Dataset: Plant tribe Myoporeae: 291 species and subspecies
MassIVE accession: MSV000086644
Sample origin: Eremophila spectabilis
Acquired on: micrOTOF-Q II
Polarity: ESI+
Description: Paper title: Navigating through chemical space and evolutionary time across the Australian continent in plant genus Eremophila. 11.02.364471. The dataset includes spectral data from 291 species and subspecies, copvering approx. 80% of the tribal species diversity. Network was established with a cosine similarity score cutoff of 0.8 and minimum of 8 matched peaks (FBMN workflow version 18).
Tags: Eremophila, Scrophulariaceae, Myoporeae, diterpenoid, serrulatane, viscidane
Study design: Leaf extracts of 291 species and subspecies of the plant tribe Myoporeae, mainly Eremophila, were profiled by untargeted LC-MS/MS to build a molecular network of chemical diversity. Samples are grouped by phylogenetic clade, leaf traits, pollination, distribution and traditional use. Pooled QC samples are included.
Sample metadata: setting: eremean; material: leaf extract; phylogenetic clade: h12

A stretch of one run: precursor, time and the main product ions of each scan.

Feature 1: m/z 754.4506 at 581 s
m/z	Relative intensity
517.674	52
390.711	38
388.303	46
387.253	179
386.259	737
384.236	34
353.237	39
352.216	217
351.360	72
351.215	1000
334.212	82
333.210	295
331.185	58
315.184	45
305.263	34
224.136	37
217.169	33
203.139	34

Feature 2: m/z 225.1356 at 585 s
m/z	Relative intensity
189.125	48
180.145	125
179.143	1000
165.126	66
161.132	47
151.113	258
149.092	69
147.118	244
147.079	114
135.115	40
133.101	77
123.078	45
121.099	41
119.086	274
109.101	147
109.067	55
107.087	189
105.069	146
99.044	182
97.062	70
95.088	76
93.071	104
91.056	62
83.087	54
83.055	56
79.059	38
71.051	58
69.071	67

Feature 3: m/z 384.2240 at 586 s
m/z	Relative intensity
332.196	325
331.192	1000
313.177	205
304.199	144
303.199	687
289.176	162
287.166	170
286.181	117
285.182	606
275.198	212
272.173	186
271.169	693
269.153	219
257.150	132
245.153	180
231.136	144
219.137	130
203.145	172
179.107	149
177.124	144
175.146	267
173.131	160
161.131	120
145.103	116
139.076	312
133.102	264
119.085	156
69.032	136

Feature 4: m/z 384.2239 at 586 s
m/z	Relative intensity
332.193	285
331.189	1000
313.183	150
304.204	126
303.197	643
291.160	83
289.181	205
287.164	246
286.190	90
285.185	566
275.199	116
272.172	127
271.172	427
269.156	292
261.187	84
257.186	132
245.149	109
219.137	92
203.142	77
191.145	140
179.107	91
177.129	85
175.147	102
173.135	100
159.115	83
139.077	415
133.101	162
119.087	141

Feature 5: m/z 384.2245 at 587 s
m/z	Relative intensity
332.193	281
331.190	1000
313.176	170
304.199	134
303.192	616
289.178	173
287.166	307
286.184	100
285.184	576
275.198	143
272.168	117
271.170	618
269.191	105
269.153	259
267.173	70
261.183	123
257.192	97
257.149	75
245.153	144
243.176	126
219.134	79
217.156	86
191.145	164
179.108	89
139.076	418
133.100	190
119.087	83
69.034	122

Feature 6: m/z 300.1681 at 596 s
m/z	Relative intensity
287.050	123
286.047	1000
285.039	65
258.052	46
121.027	25

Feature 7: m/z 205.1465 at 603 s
m/z	Relative intensity
159.117	133
147.115	213
145.102	606
135.118	283
135.079	181
134.104	133
133.103	269
131.087	503
125.098	201
123.078	126
121.099	444
121.065	182
119.088	441
117.071	274
107.086	791
107.050	201
105.071	645
97.065	335
95.086	609
94.071	151
93.070	1000
91.055	607
83.085	170
81.070	823
79.056	488
77.039	239
69.069	241
67.054	243

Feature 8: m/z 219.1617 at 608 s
m/z	Relative intensity
205.197	103
205.155	211
204.152	1000
190.129	135
189.129	705
163.114	224
161.134	127
161.099	128
159.113	234
147.117	383
137.094	112
135.079	365
133.098	372
131.086	185
121.103	343
119.085	465
111.081	718
109.101	201
107.087	226
105.071	378
97.095	104
97.064	178
95.085	435
93.074	147
91.057	180
81.071	148
79.053	225
67.056	121

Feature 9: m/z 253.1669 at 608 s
m/z	Relative intensity
175.112	260
161.103	273
149.094	311
147.118	367
145.104	196
139.077	1000
135.114	246
135.081	660
133.099	520
123.119	205
123.081	365
121.101	326
121.065	286
119.084	402
109.102	443
109.064	359
107.085	493
105.070	460
99.044	244
97.103	226
95.086	651
93.069	429
91.054	195
83.086	252
81.069	549
71.048	204
69.070	318
67.054	344

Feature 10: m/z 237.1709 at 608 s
m/z	Relative intensity
220.179	124
219.174	1000
205.153	112
204.152	756
190.132	61
189.126	340
164.121	76
163.112	196
161.094	75
159.116	77
147.118	174
145.100	80
135.116	124
135.081	207
133.100	76
123.117	75
123.079	83
121.102	107
121.064	60
119.085	96
111.080	508
109.101	160
107.086	124
105.072	106
97.066	159
95.086	104
93.070	115
81.069	109

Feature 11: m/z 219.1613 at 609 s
m/z	Relative intensity
205.157	144
204.151	1000
190.130	170
189.129	774
163.110	132
161.096	104
159.116	107
159.079	82
148.122	85
147.119	212
145.101	100
144.087	89
135.118	107
135.080	169
123.117	103
121.100	126
121.063	102
119.087	135
117.068	99
111.080	600
109.101	138
107.084	169
105.071	181
97.065	289
95.086	156
93.071	140
81.068	200
67.055	99

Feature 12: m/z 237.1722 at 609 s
m/z	Relative intensity
220.180	152
219.175	1000
205.155	94
204.152	700
189.128	277
176.125	46
164.116	37
163.112	133
161.097	52
159.119	63
147.117	151
135.116	49
135.081	144
133.101	40
123.082	44
121.102	116
119.085	79
112.084	44
111.081	539
109.101	91
107.085	78
105.070	112
97.065	165
95.086	69
93.071	84
91.055	45
81.070	73
67.054	53
